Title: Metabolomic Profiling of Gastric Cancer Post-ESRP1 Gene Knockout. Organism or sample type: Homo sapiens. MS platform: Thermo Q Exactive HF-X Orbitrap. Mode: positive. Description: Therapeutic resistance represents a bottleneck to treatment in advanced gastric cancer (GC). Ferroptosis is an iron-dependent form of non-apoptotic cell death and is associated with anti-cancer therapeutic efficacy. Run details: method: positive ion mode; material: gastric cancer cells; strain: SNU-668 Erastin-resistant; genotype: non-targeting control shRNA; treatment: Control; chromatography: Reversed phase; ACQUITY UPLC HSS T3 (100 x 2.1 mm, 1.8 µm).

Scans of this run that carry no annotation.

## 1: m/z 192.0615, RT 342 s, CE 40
ms2 = [(128.0191,999),(110.0090,420),(68.9826,291),(82.0144,216),(100.0248,156),(86.9931,151),(129.0207,143),(182.9569,113),(88.9903,95),(170.0671,82),(107.0010,70),(111.0099,68),(146.0305,63),(70.9801,62),(147.0495,55),(133.0645,54),(164.9448,48),(105.0697,47)]

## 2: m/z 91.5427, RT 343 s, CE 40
ms2 = [(82.0144,999),(73.0470,841),(71.0299,468),(65.0393,349),(80.0374,195),(66.0224,163),(89.9461,122)]

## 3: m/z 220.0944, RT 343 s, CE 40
ms2 = [(76.9643,999),(117.9901,641),(137.0210,462),(155.0320,434),(202.9705,348),(201.9753,309),(99.9800,308),(58.9541,271),(136.0011,269),(191.9904,268),(205.1587,268),(178.0483,267),(192.9872,238),(160.0379,188),(77.9652,174),(94.9753,139),(137.0003,132),(173.9795,121)]

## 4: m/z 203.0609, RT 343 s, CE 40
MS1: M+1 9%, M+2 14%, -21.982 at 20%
ms2 = [(119.9876,999),(78.9615,634),(101.9774,515),(192.9855,374),(137.9984,366),(60.9512,271),(157.0392,266),(117.0399,259),(139.0192,257),(164.9924,252),(174.9763,180),(58.9985,172),(118.9867,155),(59.9992,149),(136.9977,148),(180.9583,143),(162.0343,128),(191.1255,123)]

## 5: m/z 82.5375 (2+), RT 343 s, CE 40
ms2 = [(71.0295,999),(62.0243,525),(71.5302,190),(55.0548,137),(72.0283,134),(100.0246,122),(62.5250,90),(63.0229,61)]

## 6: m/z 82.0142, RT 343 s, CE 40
ms2 = [(71.0295,999),(62.0243,568),(82.0141,149),(55.0548,99)]

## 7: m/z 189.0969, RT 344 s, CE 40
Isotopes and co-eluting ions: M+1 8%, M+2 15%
ms2 = [(86.9930,999),(105.0034,735),(68.9826,567),(147.0499,372),(87.9938,142),(106.0045,92),(148.0512,65),(69.9833,64),(165.0616,59),(123.0136,59),(129.0399,41)]

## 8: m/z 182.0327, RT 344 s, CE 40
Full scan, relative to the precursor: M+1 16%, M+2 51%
ms2 = [(105.0337,999),(117.9905,765),(113.9637,598),(100.0244,525),(82.0142,441),(99.9802,416),(117.0399,306),(58.9983,249),(136.0007,228),(119.0554,213),(140.0554,186),(58.9538,164),(99.0291,155),(141.9587,155),(56.9429,135),(97.9692,133),(118.9917,107),(141.0056,98)]

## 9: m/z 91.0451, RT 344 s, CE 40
ms2 = [(82.0141,999),(73.0473,608),(71.0294,521),(65.0391,287),(56.9652,214),(62.0242,141)]

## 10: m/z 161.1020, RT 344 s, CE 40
ms2 = [(119.9875,999),(78.9615,677),(58.9983,645),(101.9772,507),(117.0396,427),(60.9511,400),(137.9981,329),(133.0646,295),(128.0190,248),(119.0373,205),(77.9652,203),(99.0292,172),(118.9915,166),(119.0556,157),(133.0345,153),(101.0260,150),(118.0406,149),(59.9992,146)]

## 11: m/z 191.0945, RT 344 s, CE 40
ms2 = [(88.9904,999),(128.0192,914),(107.0008,891),(70.9801,576),(110.0087,431),(149.0477,380),(68.9825,349),(149.0223,282),(82.0140,236),(86.9926,221),(180.9592,135),(100.0236,99),(167.0584,86),(172.9766,80),(105.0031,75),(146.0284,69),(106.0040,67),(127.9977,67)]

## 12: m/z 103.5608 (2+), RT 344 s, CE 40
ms2 = [(71.0295,999),(62.0243,392),(100.0244,374),(82.0141,326),(71.5302,208),(72.0280,125),(80.0354,111),(60.0811,70),(63.0229,65),(62.5252,63),(102.0221,59),(101.0258,57),(82.5376,49),(61.0847,47),(80.5352,46),(83.0156,40)]

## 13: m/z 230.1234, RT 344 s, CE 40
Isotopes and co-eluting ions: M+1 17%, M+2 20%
ms2 = [(86.9928,999),(147.0497,952),(68.9825,650),(105.0037,612),(128.0192,534),(110.0096,256),(170.0654,185),(87.9942,153),(148.0518,123),(82.0138,123),(190.9899,118),(165.0593,97),(129.0400,97),(106.0038,83),(189.0955,82),(123.0135,81),(208.0589,77)]

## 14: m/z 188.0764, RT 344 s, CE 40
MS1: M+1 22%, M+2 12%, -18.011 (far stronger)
ms2 = [(86.9930,999),(105.0034,735),(68.9826,518),(147.0500,395),(128.0193,111),(146.0601,73),(146.0306,57),(165.0622,50),(110.0088,48),(129.0402,47),(123.0142,42)]

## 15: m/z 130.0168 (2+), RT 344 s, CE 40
ms2 = [(88.1124,999),(84.0448,657),(70.9797,386),(84.0810,268),(88.9903,222),(87.9945,186),(69.9835,176),(128.0197,172),(106.0040,166),(107.0577,158),(100.0238,158),(68.9825,147),(84.0122,135),(107.0009,122),(130.0186,119),(102.0214,114),(86.9924,113),(110.0076,104)]

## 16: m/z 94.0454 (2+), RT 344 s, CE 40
ms2 = [(71.0295,999),(62.0243,557),(71.5302,167),(72.0281,147),(82.0141,97),(62.5249,88),(100.0245,83),(63.0230,76)]

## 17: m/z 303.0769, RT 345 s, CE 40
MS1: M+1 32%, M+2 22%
ms2 = [(218.9832,999),(200.9729,362),(261.0303,295),(219.9855,215),(190.9879,194),(172.9774,125),(201.9733,72),(237.9732,61),(154.9680,53),(262.0324,51),(98.9779,50),(182.9638,49),(144.9830,47),(243.0226,44),(73.0288,43)]

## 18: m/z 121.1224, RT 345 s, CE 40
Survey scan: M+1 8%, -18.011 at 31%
ms2 = [(103.0240,999),(93.0706,476),(65.0388,464),(109.0494,459),(85.0138,416),(105.0692,392),(104.0577,364),(71.0500,313),(103.0545,293)]

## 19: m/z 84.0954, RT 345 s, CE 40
ms2 = [(72.0282,999),(63.0230,381),(53.0028,54),(56.0583,52)]

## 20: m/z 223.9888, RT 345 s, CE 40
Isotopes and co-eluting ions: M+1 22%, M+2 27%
ms2 = [(218.9832,999),(190.9887,360),(200.9729,333),(219.9841,237),(172.9781,124),(200.9234,122),(116.9876,119),(162.9933,111),(98.9781,106),(200.0752,98),(144.9820,96),(93.0697,84),(201.9733,83),(126.9723,80),(191.9897,78),(134.9980,69),(68.9825,58),(154.9667,53)]

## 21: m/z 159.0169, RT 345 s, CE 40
ms2 = [(117.9904,999),(76.9643,696),(117.0396,529),(99.9801,527),(58.9539,450),(136.0008,352),(58.9983,266),(100.0244,204),(99.0291,190),(82.0141,168),(119.0550,155),(94.9746,150),(135.0499,121),(118.0405,109),(118.9915,65),(140.0552,61),(155.0312,58),(137.0654,57)]

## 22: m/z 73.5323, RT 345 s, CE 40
ms2 = [(71.0295,999),(62.0243,355),(71.5301,157),(72.0280,120),(55.0547,61)]

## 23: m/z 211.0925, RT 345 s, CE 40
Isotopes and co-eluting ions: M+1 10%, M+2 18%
ms2 = [(128.0191,999),(147.0497,590),(86.9931,589),(68.9827,498),(110.0090,434),(105.0033,407),(82.0140,236),(100.0246,139),(129.0204,128),(170.0666,121),(73.0289,112),(165.0598,74),(182.9563,69),(129.0397,65),(146.0320,62),(111.0095,56),(87.9945,54),(106.0039,45)]

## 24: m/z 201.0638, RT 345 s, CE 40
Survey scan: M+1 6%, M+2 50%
ms2 = [(156.0383,999),(117.9906,914),(76.9643,572),(99.9800,512),(190.9884,454),(58.9538,316),(136.0002,294),(155.0484,278),(117.0395,199),(172.9774,183),(162.9931,176),(137.0218,174),(116.9886,160),(98.9779,148),(160.0372,142),(144.9838,133),(99.0293,128),(119.0726,128)]

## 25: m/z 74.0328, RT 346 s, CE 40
ms2 = [(71.0296,999),(62.0243,358),(72.0283,183),(71.5302,181),(62.5250,72),(63.0232,55)]

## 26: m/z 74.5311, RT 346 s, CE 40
ms2 = [(71.5303,999),(72.0284,829),(62.5249,378),(63.0233,320),(71.0295,199),(56.0501,107),(62.0249,66)]

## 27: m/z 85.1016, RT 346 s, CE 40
ms2 = [(69.0703,999),(67.2548,536)]

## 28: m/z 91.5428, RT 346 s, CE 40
ms2 = [(73.0474,999),(82.0138,924),(71.0297,445),(65.0389,289),(66.0222,280),(62.0247,264)]

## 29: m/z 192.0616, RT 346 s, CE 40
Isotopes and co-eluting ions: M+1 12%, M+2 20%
ms2 = [(128.0193,999),(110.0090,449),(68.9826,347),(82.0142,279),(86.9936,178),(88.9909,135),(100.0249,123),(182.9577,114),(129.0208,113),(147.0503,106),(170.0668,93),(107.0012,89),(70.9801,67),(150.0258,64),(146.0307,63),(151.0340,59),(111.0097,56),(83.0148,55)]

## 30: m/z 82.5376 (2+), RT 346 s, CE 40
ms2 = [(71.0296,999),(62.0243,462),(71.5302,173),(55.0548,143),(72.0282,128),(100.0245,127),(62.5250,76),(63.0230,59)]

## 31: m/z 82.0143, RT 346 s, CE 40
ms2 = [(71.0295,999),(62.0243,543),(82.0141,147),(55.0548,130)]

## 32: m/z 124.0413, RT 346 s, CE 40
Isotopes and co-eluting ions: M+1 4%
ms2 = [(101.0257,999),(102.0218,994),(84.0116,757),(83.0149,690),(124.0394,323),(106.0731,177),(120.0329,173),(82.0140,164),(119.0371,156),(100.0246,143),(107.0797,135),(69.0351,82),(73.0285,77)]

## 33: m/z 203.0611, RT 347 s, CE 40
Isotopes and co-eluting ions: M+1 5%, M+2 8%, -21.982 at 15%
ms2 = [(119.9877,999),(78.9615,582),(101.9771,484),(137.9984,340),(60.9511,294),(192.9865,223),(117.0400,217),(157.0389,193),(58.9983,162),(139.0193,156),(180.0442,131),(119.0552,126),(162.0335,124),(174.9762,123),(96.9724,119),(180.9597,98),(99.0296,98),(143.0031,87)]

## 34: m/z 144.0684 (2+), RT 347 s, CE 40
ms2 = [(131.0629,999),(122.0575,776),(60.9958,465),(117.0399,393),(68.9826,369),(102.0220,346),(86.9933,340),(120.9895,322),(147.0506,285),(121.9854,273),(84.0114,258),(103.0244,255),(121.9668,251),(123.0571,250),(119.0369,245),(122.5583,235),(131.5638,223),(85.0135,196)]

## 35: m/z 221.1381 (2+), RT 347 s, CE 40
ms2 = [(89.0600,999),(73.0288,696),(198.9267,373),(78.9610,359),(133.0856,348),(202.9710,314),(119.9877,279),(139.0187,262),(80.0548,241),(157.0302,228),(58.0420,214),(77.9650,173),(174.9765,171),(128.0189,171),(137.9986,169),(178.1226,132),(180.0447,131),(192.9861,129)]

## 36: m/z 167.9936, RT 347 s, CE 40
ms2 = [(167.9933,999),(145.0089,681),(128.0191,502),(145.0345,296),(103.9830,247),(121.9934,230),(146.0318,185),(100.0243,171),(68.9826,157),(117.0396,154),(110.0081,154),(85.9726,135),(163.0194,135),(82.0141,127),(118.0351,120),(126.9991,94),(146.0063,81),(99.0291,79)]

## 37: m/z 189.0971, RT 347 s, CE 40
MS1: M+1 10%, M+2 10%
ms2 = [(86.9930,999),(105.0034,761),(68.9826,579),(147.0499,354),(87.9939,120),(106.0046,86),(165.0610,76),(148.0515,68),(69.9833,66),(123.0137,56)]

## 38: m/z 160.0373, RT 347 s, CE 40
ms2 = [(76.9643,999),(117.9906,734),(58.9983,631),(58.9539,447),(117.0398,410),(99.9803,331),(100.0241,319),(119.0552,314),(119.9875,314),(82.0140,283),(94.9748,223),(136.0008,196),(118.9912,190),(99.0291,164),(101.9767,156),(128.0197,131),(133.0651,128),(118.0405,122)]

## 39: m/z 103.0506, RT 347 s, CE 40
ms2 = [(71.0296,999),(62.0243,402),(100.0246,377),(82.0141,320),(80.0350,75),(103.0544,45),(101.0255,44),(83.0153,42)]

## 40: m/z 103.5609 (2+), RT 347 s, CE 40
ms2 = [(71.0295,999),(100.0245,364),(62.0242,321),(82.0141,257),(71.5301,197),(72.0281,127),(80.0347,77),(118.0345,61),(62.5251,53),(101.0254,48),(63.0229,45),(102.0222,42),(82.5372,42)]

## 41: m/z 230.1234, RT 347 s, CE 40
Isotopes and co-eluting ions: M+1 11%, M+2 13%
ms2 = [(86.9930,999),(147.0500,980),(128.0194,573),(105.0032,506),(68.9825,492),(110.0090,230),(170.0663,161),(148.0519,150),(165.0623,138),(129.0399,124),(129.0204,104),(189.0980,95),(213.8368,92),(164.9930,85),(82.0139,70),(87.9941,70),(146.0303,64),(190.9889,62)]

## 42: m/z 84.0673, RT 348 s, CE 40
ms2 = [(72.0282,999),(63.0230,411),(53.0027,57),(56.0583,49),(56.0503,42)]

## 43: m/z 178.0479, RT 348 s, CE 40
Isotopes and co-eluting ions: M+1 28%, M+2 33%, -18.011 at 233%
ms2 = [(76.9643,999),(117.9905,543),(58.9539,285),(137.0212,237),(99.9800,234),(155.0340,218),(136.0002,203),(94.9749,183),(115.0111,164),(58.9982,88),(137.0009,76),(97.0008,73),(118.9917,72),(119.0550,57),(65.0115,50),(157.0729,50),(117.0401,48),(89.0601,44)]

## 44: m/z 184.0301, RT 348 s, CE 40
ms2 = [(119.9876,999),(101.9773,505),(117.0399,454),(137.9985,271),(145.0347,265),(101.0258,259),(99.0293,237),(60.9512,234),(102.0222,183),(106.0373,179),(84.0116,170),(118.0403,160),(119.0371,149),(83.0147,143),(105.0334,136),(101.0086,126),(60.9960,121),(100.0249,121)]

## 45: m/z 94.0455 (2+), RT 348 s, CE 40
ms2 = [(71.0295,999),(62.0243,629),(71.5302,189),(72.0282,149),(82.0141,117),(62.5249,108),(100.0244,94),(63.0229,88)]

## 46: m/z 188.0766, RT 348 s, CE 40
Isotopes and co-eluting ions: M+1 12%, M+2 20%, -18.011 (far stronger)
ms2 = [(86.9930,999),(105.0034,757),(68.9826,507),(147.0500,399),(128.0189,100),(146.0602,93),(165.0614,67),(146.0308,48),(110.0086,47),(129.0401,47),(118.0646,42)]

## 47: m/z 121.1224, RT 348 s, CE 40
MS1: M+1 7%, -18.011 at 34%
ms2 = [(93.0695,999),(104.0575,609),(91.0540,557),(107.0735,541),(105.0694,401)]

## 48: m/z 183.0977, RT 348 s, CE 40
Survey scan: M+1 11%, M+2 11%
ms2 = [(105.0335,999),(100.0244,780),(113.9638,607),(82.0141,571),(117.0396,513),(58.9983,384),(119.9876,353),(140.0552,268),(119.0549,250),(99.0293,244),(101.9773,223),(141.9585,186),(56.9428,163),(97.9691,155),(118.9911,135),(142.0716,133),(118.0345,130),(137.0664,115)]

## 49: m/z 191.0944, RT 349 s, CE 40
ms2 = [(88.9904,999),(128.0191,947),(107.0009,842),(70.9801,553),(110.0089,439),(149.0487,363),(68.9826,348),(149.0233,346),(82.0142,238),(86.9928,195),(100.0246,159),(180.9592,112),(87.9939,102),(146.0288,88),(105.0039,87),(167.0592,81),(149.0743,55),(106.0045,54)]

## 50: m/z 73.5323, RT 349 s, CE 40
ms2 = [(71.0296,999),(62.0243,318),(71.5301,159),(72.0280,114),(62.5253,58)]

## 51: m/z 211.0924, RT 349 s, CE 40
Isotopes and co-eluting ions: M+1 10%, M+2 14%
ms2 = [(128.0191,999),(86.9931,692),(147.0500,546),(68.9826,542),(110.0088,386),(105.0035,377),(82.0142,207),(100.0242,143),(129.0209,120),(170.0668,109),(165.0608,102),(87.9944,83),(146.0294,76),(148.0513,69),(69.9835,57),(151.0355,57),(129.0402,56),(192.9411,47)]

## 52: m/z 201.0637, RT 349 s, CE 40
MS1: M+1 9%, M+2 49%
ms2 = [(156.0384,999),(117.9905,837),(76.9643,471),(99.9800,447),(155.0475,263),(58.9539,253),(136.0008,249),(190.9880,193),(58.9984,169),(117.0397,161),(137.0218,152),(160.0372,130),(119.0724,117),(99.0292,105),(178.0475,102),(119.0547,96),(118.9922,91),(172.9778,87)]

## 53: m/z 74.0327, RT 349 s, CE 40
ms2 = [(71.0295,999),(62.0243,366),(71.5303,162),(72.0281,136),(63.0229,71),(62.5252,64)]

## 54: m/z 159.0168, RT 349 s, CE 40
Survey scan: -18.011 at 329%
ms2 = [(117.9904,999),(76.9643,727),(117.0396,570),(99.9801,519),(58.9538,461),(136.0007,308),(58.9983,252),(99.0292,229),(100.0240,186),(82.0141,145),(94.9748,143),(119.0549,117),(135.0500,112),(118.0405,100),(118.9916,66),(155.0318,53),(140.0552,50),(137.0653,49)]

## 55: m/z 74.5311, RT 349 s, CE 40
ms2 = [(71.5303,999),(72.0284,958),(62.5250,248),(63.0231,229),(71.0293,169),(56.0500,124),(62.0242,91),(57.0340,87)]

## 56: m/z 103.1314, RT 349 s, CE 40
ms2 = [(71.0295,999),(62.0243,378),(100.0245,337),(82.0141,307),(103.1313,140),(80.0350,60),(60.0810,53),(101.0254,44),(61.0845,42)]

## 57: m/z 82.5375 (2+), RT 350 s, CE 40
ms2 = [(71.0295,999),(62.0243,475),(55.0548,186),(71.5302,185),(72.0282,122),(100.0244,116),(62.5250,89),(63.0229,55)]

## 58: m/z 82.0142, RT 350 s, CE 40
ms2 = [(71.0295,999),(62.0243,513),(82.0141,141),(55.0548,136)]

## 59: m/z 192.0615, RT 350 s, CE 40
ms2 = [(128.0192,999),(110.0090,409),(82.0141,270),(68.9826,256),(100.0246,166),(129.0200,151),(86.9928,131),(146.0297,84),(182.9561,75),(170.0651,64),(127.9978,57),(88.9899,57),(151.0352,52),(105.0033,43),(147.0512,43),(111.0099,41)]

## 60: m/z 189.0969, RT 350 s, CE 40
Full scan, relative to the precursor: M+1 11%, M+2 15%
ms2 = [(86.9931,999),(105.0035,789),(68.9826,569),(147.0499,374),(87.9939,129),(106.0043,100),(148.0509,73),(69.9832,68),(165.0618,67),(129.0398,50),(123.0143,49),(90.0180,41)]

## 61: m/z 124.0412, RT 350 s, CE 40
ms2 = [(102.0220,999),(101.0254,870),(83.0151,578),(84.0117,547),(124.0394,353),(100.0243,192),(82.0142,149),(106.0731,145),(119.0357,141),(120.0322,122),(107.0800,95),(119.0182,72),(79.0554,61),(80.0808,59),(105.0675,59),(80.0694,49),(69.0336,44)]

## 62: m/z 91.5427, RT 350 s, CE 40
ms2 = [(82.0144,999),(73.0467,910),(71.0293,664),(65.0388,652),(62.0243,299)]

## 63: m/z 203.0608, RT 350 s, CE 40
ms2 = [(119.9876,999),(78.9615,597),(101.9774,476),(137.9984,304),(117.0391,280),(60.9511,273),(157.0401,197),(139.0189,185),(162.0349,162),(58.9984,161),(180.0449,141),(192.9874,141),(119.0556,134),(99.0294,127),(121.0431,126),(118.0403,99),(100.0253,98),(96.9727,95)]

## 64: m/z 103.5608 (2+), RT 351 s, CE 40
ms2 = [(71.0295,999),(62.0243,379),(100.0245,349),(82.0141,303),(71.5303,186),(72.0280,119),(80.0351,72),(60.0813,68),(62.5252,68),(61.0845,61),(101.0252,55),(83.0149,54),(82.5377,51),(80.5353,49),(63.0231,44),(118.0353,40)]

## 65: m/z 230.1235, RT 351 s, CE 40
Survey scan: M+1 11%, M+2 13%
ms2 = [(86.9931,999),(147.0504,862),(68.9825,707),(105.0035,596),(128.0193,568),(110.0082,242),(170.0662,222),(165.0593,142),(82.0142,131),(87.9940,123),(129.0396,103),(148.0520,102),(147.0087,83),(184.9529,78),(174.1881,77),(183.9583,66),(69.9832,65),(189.0981,61)]

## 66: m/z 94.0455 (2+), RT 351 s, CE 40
ms2 = [(71.0295,999),(62.0243,629),(71.5301,190),(72.0282,149),(62.5250,117),(82.0141,109),(63.0230,84),(100.0244,82)]

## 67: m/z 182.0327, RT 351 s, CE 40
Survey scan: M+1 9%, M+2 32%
ms2 = [(117.9905,999),(105.0337,780),(100.0244,699),(99.9801,593),(113.9637,564),(82.0142,523),(117.0396,487),(58.9983,344),(136.0008,299),(119.0551,248),(140.0552,232),(58.9540,218),(99.0294,214),(141.9587,171),(56.9428,142),(118.9914,135),(97.9690,132),(141.0066,127)]

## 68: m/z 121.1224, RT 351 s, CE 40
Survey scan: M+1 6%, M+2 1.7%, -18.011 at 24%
ms2 = [(93.0703,999),(65.0391,501),(91.0546,408),(79.0550,405),(95.0500,341),(107.0748,332)]

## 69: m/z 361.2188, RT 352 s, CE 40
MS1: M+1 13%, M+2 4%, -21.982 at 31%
ms2 = [(361.2184,999),(361.4275,7)]

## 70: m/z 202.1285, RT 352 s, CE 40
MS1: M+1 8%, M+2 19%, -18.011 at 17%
ms2 = [(156.0385,999),(119.9877,283),(117.0396,199),(78.9615,174),(101.9774,173),(58.9983,170),(119.0550,140),(118.9917,132),(99.0294,124),(137.9988,115),(119.0730,112),(100.0240,100),(118.0649,93),(157.0706,87),(82.0139,86),(60.9510,78),(139.0177,75),(137.0656,74)]

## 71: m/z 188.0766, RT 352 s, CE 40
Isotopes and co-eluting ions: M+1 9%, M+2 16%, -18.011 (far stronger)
ms2 = [(86.9930,999),(105.0034,770),(68.9826,542),(147.0501,391),(128.0192,126),(146.0604,76),(165.0618,68),(146.0307,59),(123.0142,54),(110.0088,48),(88.0217,47),(129.0406,46)]

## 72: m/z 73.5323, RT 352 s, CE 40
ms2 = [(71.0295,999),(62.0243,378),(71.5302,159),(72.0281,130),(55.0548,62),(62.5251,54),(63.0230,46)]

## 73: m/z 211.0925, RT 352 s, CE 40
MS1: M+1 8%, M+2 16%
ms2 = [(128.0192,999),(86.9931,681),(147.0500,514),(68.9826,504),(105.0034,420),(110.0086,396),(82.0140,241),(100.0245,155),(129.0203,134),(170.0666,105),(87.9946,80),(165.0609,79),(148.0523,79),(129.0404,74),(146.0298,69),(111.0098,51),(151.0362,49),(59.0498,47)]

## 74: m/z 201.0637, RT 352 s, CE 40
ms2 = [(156.0384,999),(117.9905,868),(76.9643,540),(99.9800,532),(136.0009,271),(155.0428,265),(58.9539,205),(117.0399,180),(137.0208,160),(58.9983,144),(118.9919,128),(160.0374,123),(119.0547,118),(190.9879,114),(99.0294,112),(118.0653,109),(119.0722,108),(157.0703,98)]
